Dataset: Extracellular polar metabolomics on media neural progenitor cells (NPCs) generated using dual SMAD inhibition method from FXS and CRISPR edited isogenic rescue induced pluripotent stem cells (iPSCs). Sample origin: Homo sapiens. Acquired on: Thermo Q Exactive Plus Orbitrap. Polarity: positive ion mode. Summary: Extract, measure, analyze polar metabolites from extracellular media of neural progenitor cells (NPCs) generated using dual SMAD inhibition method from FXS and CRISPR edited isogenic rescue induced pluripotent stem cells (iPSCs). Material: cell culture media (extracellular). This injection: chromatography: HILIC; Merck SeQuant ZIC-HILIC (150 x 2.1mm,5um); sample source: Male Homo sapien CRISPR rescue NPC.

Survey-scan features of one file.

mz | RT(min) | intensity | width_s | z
88.076 | 11.45 | 1.2e7 | 12 | -
74.097 | 11.45 | 5.9e6 | 9 | -
105.102 | 11.66 | 1.2e7 | 22 | -
119.090 | 11.69 | 7.1e5 | 40 | -
139.018 | 11.69 | 6.6e5 | 84 | -
90.092 | 11.71 | 9.5e5 | 30 | -
136.062 | 11.83 | 4.7e6 | 40 | -
70.066 | 11.83 | 5.3e5 | 87 | -
111.092 | 11.90 | 9.5e5 | 238 | -
88.076 | 11.93 | 1.3e7 | 42 | -
124.087 | 11.93 | 1.4e6 | 52 | -
136.062 | 12.05 | 4.9e6 | 55 | -
88.076 | 12.14 | 1.2e7 | 10 | -
90.092 | 12.17 | 1.1e6 | 22 | -
126.103 | 12.24 | 4.9e5 | 27 | -
104.071 | 12.26 | 8.5e5 | 22 | -
74.097 | 12.29 | 7.0e6 | 17 | -
87.092 | 12.29 | 1.5e6 | 61 | -
130.086 | 12.29 | 1.4e6 | 6 | -
84.081 | 12.31 | 1.7e6 | 6 | -
84.081 | 12.39 | 4.6e6 | 4 | -
251.160 | 12.43 | 1.4e7 | 20 | 1
233.149 | 12.43 | 1.4e6 | 19 | 1
84.081 | 12.48 | 8.9e6 | 19 | -
90.092 | 12.48 | 9.7e5 | 9 | -
124.087 | 12.51 | 1.4e6 | 35 | -
191.102 | 12.51 | 1.2e6 | 20 | 1
95.061 | 12.51 | 7.5e5 | 101 | -
115.123 | 12.51 | 7.2e5 | 124 | -
147.113 | 12.53 | 2.6e7 | 19 | 1
130.086 | 12.53 | 1.8e7 | 19 | 1
88.076 | 12.53 | 1.1e7 | 12 | -
148.116 | 12.53 | 1.8e6 | 19 | 1
129.102 | 12.53 | 1.5e6 | 19 | 1
191.076 | 12.53 | 6.6e5 | 23 | -
85.085 | 12.55 | 5.3e5 | 13 | -
104.071 | 12.58 | 7.4e5 | 6 | -
130.159 | 12.58 | 7.4e5 | 19 | -
268.186 | 12.58 | 4.8e5 | 33 | 1
87.092 | 12.60 | 1.5e6 | 33 | -
128.071 | 12.63 | 7.9e5 | 33 | -
104.071 | 12.67 | 6.9e5 | 9 | -
141.102 | 12.77 | 5.3e5 | 72 | -
239.106 | 12.82 | 8.4e5 | 6 | -
88.076 | 12.84 | 1.2e7 | 16 | -
115.123 | 12.87 | 6.8e5 | 19 | -
139.018 | 12.87 | 6.1e5 | 49 | -
87.092 | 12.91 | 1.6e6 | 10 | -
70.066 | 12.91 | 6.5e5 | 6 | -
112.087 | 12.94 | 1.5e6 | 6 | -
175.125 | 12.96 | 9.0e5 | 23 | -
130.097 | 12.99 | 2.3e6 | 36 | -
175.119 | 13.03 | 1.4e8 | 23 | 1
219.108 | 13.03 | 2.8e6 | 20 | 1
176.116 | 13.03 | 2.1e6 | 24 | 1
158.092 | 13.03 | 1.7e6 | 24 | 1
386.206 | 13.03 | 1.5e6 | 19 | 1
197.101 | 13.03 | 1.4e6 | 27 | 1
116.071 | 13.03 | 1.3e6 | 29 | -
349.230 | 13.03 | 1.0e6 | 16 | 1
371.212 | 13.03 | 9.8e5 | 17 | -
136.062 | 13.11 | 4.3e6 | 10 | -
157.108 | 13.11 | 4.9e5 | 26 | -
175.112 | 13.13 | 8.3e5 | 23 | -
175.113 | 13.18 | 4.6e5 | 13 | -
74.097 | 13.20 | 7.9e6 | 32 | -
70.066 | 13.20 | 7.0e5 | 32 | -
105.102 | 13.23 | 1.0e7 | 13 | -
125.071 | 13.23 | 9.7e5 | 17 | -
95.061 | 13.23 | 8.2e5 | 26 | -
87.092 | 13.27 | 1.5e6 | 71 | -
104.071 | 13.27 | 7.5e5 | 9 | -
88.076 | 13.30 | 1.2e7 | 6 | -
74.097 | 13.32 | 8.2e6 | 17 | -
88.076 | 13.35 | 1.2e7 | 6 | -
112.087 | 13.44 | 3.8e6 | 37 | -
90.092 | 13.47 | 9.8e5 | 16 | -
124.087 | 13.51 | 1.2e6 | 17 | -
105.102 | 13.54 | 1.1e7 | 17 | -
104.071 | 13.54 | 7.8e5 | 23 | -
70.066 | 13.56 | 6.7e5 | 12 | -
74.097 | 13.71 | 7.7e6 | 25 | -
139.018 | 13.73 | 6.4e5 | 82 | -
139.123 | 13.76 | 5.8e5 | 68 | -
105.102 | 13.80 | 1.1e7 | 30 | 1
124.087 | 13.80 | 1.2e6 | 98 | -
88.076 | 13.83 | 1.2e7 | 33 | -
90.092 | 13.83 | 1.5e6 | 17 | -
74.097 | 14.19 | 7.4e6 | 9 | -
88.076 | 14.21 | 1.1e7 | 6 | -
105.102 | 14.24 | 1.1e7 | 10 | -
90.092 | 14.26 | 1.4e6 | 46 | -
136.062 | 14.33 | 4.9e6 | 97 | -
104.071 | 14.36 | 8.8e5 | 56 | -
141.102 | 14.43 | 5.6e5 | 38 | -
105.102 | 14.48 | 1.0e7 | 13 | -
87.092 | 14.48 | 1.4e6 | 64 | -
74.097 | 14.55 | 8.1e6 | 25 | -
127.087 | 14.58 | 6.4e5 | 111 | -
88.076 | 14.72 | 1.1e7 | 9 | -
141.102 | 14.86 | 5.7e5 | 42 | -
90.092 | 14.99 | 1.1e6 | 22 | -
105.102 | 15.03 | 1.0e7 | 30 | -
104.071 | 15.06 | 8.0e5 | 33 | -
95.061 | 15.08 | 7.3e5 | 94 | -
74.097 | 15.11 | 8.0e6 | 7 | -
74.097 | 15.18 | 8.6e6 | 7 | -
96.081 | 15.25 | 4.7e5 | 114 | -
88.076 | 15.37 | 1.2e7 | 56 | -
105.102 | 15.40 | 1.0e7 | 35 | -
104.071 | 15.40 | 8.1e5 | 39 | -
74.097 | 15.56 | 8.5e6 | 26 | -
130.159 | 15.64 | 8.4e5 | 210 | -
74.097 | 15.76 | 8.3e6 | 7 | -
88.076 | 15.83 | 1.1e7 | 14 | -
90.092 | 15.95 | 1.1e6 | 65 | -
87.092 | 16.00 | 1.3e6 | 41 | -
105.102 | 16.02 | 9.5e6 | 6 | -
88.076 | 16.05 | 1.1e7 | 6 | -
74.097 | 16.05 | 9.3e6 | 20 | -
105.102 | 16.24 | 1.0e7 | 14 | -
88.076 | 16.26 | 1.2e7 | 28 | -
74.097 | 16.26 | 9.8e6 | 23 | -
87.092 | 16.31 | 1.4e6 | 6 | -
